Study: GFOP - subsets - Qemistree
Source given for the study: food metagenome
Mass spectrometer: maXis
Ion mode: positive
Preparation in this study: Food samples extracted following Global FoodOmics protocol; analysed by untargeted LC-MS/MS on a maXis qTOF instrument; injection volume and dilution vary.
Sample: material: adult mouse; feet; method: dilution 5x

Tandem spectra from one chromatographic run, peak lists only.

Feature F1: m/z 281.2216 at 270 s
281.2209(33)|270.0517(100)|257.0786(8)|
242.0557(37)|229.0839(21)|225.0514(21)|
167.1532(12)|119.0495(12)

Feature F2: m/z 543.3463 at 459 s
543.3445(6)|514.3090(2)|513.8081(3)|
507.3594(3)|506.3633(6)|506.2827(2)|
489.2826(3)|488.2845(21)|487.2782(100)|
477.2360(3)|343.6657(2)|342.3080(5)|
341.3047(17)|184.0712(4)|146.9815(15)|
104.1066(39)|86.0975(6)

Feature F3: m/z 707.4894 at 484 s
707.4930(100)|184.0720(68)

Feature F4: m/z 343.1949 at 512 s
343.1952(100)|211.0597(7)|141.0212(9)|
105.0679(5)

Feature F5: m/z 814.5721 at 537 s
814.5665(16)|811.6123(2)|757.5058(3)|
756.4963(8)|755.4995(18)|675.5347(7)|
672.5623(2)|671.5546(7)|671.5137(3)|
632.5099(3)|631.5017(6)|623.5189(3)|
609.5252(3)|333.2826(3)|195.0019(6)|
185.0759(4)|184.0728(100)|146.9811(6)

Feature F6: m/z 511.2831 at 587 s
509.5858(31)|508.5809(68)|508.5099(6)|
160.9498(4)|144.9344(4)|142.9377(100)

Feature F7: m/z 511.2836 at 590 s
509.5857(43)|508.5822(100)|160.9487(5)|
142.9387(82)

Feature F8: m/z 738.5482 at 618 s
738.5482(100)|601.5200(2)|599.4911(4)|
598.4961(4)|597.4911(11)|549.4962(2)|
379.2785(2)|311.2537(2)|185.0734(2)|
184.0736(37)

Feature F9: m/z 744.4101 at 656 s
601.5042(3)|600.5036(12)|599.4985(6)|
578.5009(9)|577.4988(48)|576.4972(100)|
576.4004(2)|264.2735(2)|263.2410(2)|
184.0724(19)|123.1208(2)

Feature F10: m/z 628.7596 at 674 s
628.7577(100)|505.3389(4)|447.2881(5)|
190.9044(5)

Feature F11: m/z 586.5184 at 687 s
586.5168(100)

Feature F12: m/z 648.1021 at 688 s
648.1034(100)|632.4191(4)|389.2541(3)|
264.2706(16)

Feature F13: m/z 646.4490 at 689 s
632.4183(50)|621.4116(53)|587.4676(75)|
264.2679(100)

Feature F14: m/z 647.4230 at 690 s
647.4202(100)|645.5258(9)|587.4681(11)|
282.2778(9)|264.2655(36)

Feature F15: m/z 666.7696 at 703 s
666.7712(100)|664.5612(11)|664.5096(7)|
663.4190(6)|651.7822(10)|651.4489(7)|
601.5276(9)|600.5417(17)|533.3405(7)|
496.3273(8)|467.3156(7)|226.9508(9)

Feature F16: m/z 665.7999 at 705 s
651.4324(31)|608.3886(29)|600.5372(100)|
495.2574(28)|447.2921(31)|371.2419(34)|
331.1978(28)

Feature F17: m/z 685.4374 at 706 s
685.4366(100)|683.4437(1)

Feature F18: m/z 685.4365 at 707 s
685.4364(100)

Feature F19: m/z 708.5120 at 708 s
708.5161(3)|705.7977(2)|665.4605(10)|
664.4577(55)|664.3742(2)|663.4550(98)|
609.3969(7)|608.3948(50)|607.3920(100)|
553.3416(8)|552.3312(37)|551.3287(97)|
497.2808(3)|496.2717(23)|495.2664(75)|
440.2107(3)|439.2023(10)

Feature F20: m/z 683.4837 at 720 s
680.4617(5)|618.5414(4)|617.5067(11)|
616.5027(39)|615.4952(100)|117.0913(5)

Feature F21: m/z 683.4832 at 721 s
671.1068(9)|618.5227(8)|617.5051(6)|
616.4957(38)|615.4932(100)|496.3281(5)|
90.9772(8)

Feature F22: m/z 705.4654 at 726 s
705.4620(100)|690.8041(12)|649.4152(6)|
642.5124(11)|641.5135(19)|588.5301(11)

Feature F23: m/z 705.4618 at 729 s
705.4647(100)|690.8003(6)|690.4652(5)|
642.5097(20)|641.5073(75)|640.5613(5)|
184.0720(5)

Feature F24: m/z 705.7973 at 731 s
705.7979(100)|690.1256(8)|642.5188(4)|
641.5130(19)|640.5637(10)|481.3080(4)|
184.0751(5)

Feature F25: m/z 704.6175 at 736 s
704.6177(100)|690.4434(1)|687.6094(2)|
686.6025(4)|184.0735(2)

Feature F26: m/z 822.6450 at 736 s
822.6415(100)|264.2719(3)|195.0022(3)

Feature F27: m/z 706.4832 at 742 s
706.4818(100)|704.6223(8)|438.7887(5)|
351.2232(6)|184.0684(5)

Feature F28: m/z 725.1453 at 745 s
725.1473(100)|710.1448(8)|709.8082(9)|
709.4792(10)|686.4392(8)|685.4370(10)|
667.5288(6)|591.3828(5)|481.3044(6)|
452.2859(8)

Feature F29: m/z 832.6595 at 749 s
832.6634(100)

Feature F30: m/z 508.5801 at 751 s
508.5801(100)|506.5509(4)

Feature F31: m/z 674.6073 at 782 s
674.6055(100)

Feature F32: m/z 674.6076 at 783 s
674.6057(100)|616.5623(4)

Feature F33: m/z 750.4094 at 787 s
713.3907(4)|712.3829(13)|711.3803(46)|
710.3843(41)|709.3806(100)|388.2610(3)|
362.2785(3)|361.2729(11)|184.0746(8)|
146.9801(2)

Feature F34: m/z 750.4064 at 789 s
713.3857(3)|712.3820(15)|711.3812(45)|
710.3821(44)|709.3807(100)|695.4719(2)|
571.4698(3)|388.2556(2)|362.2750(3)|
361.2751(8)|226.9511(3)|184.0734(20)|
164.0080(3)|146.9800(4)
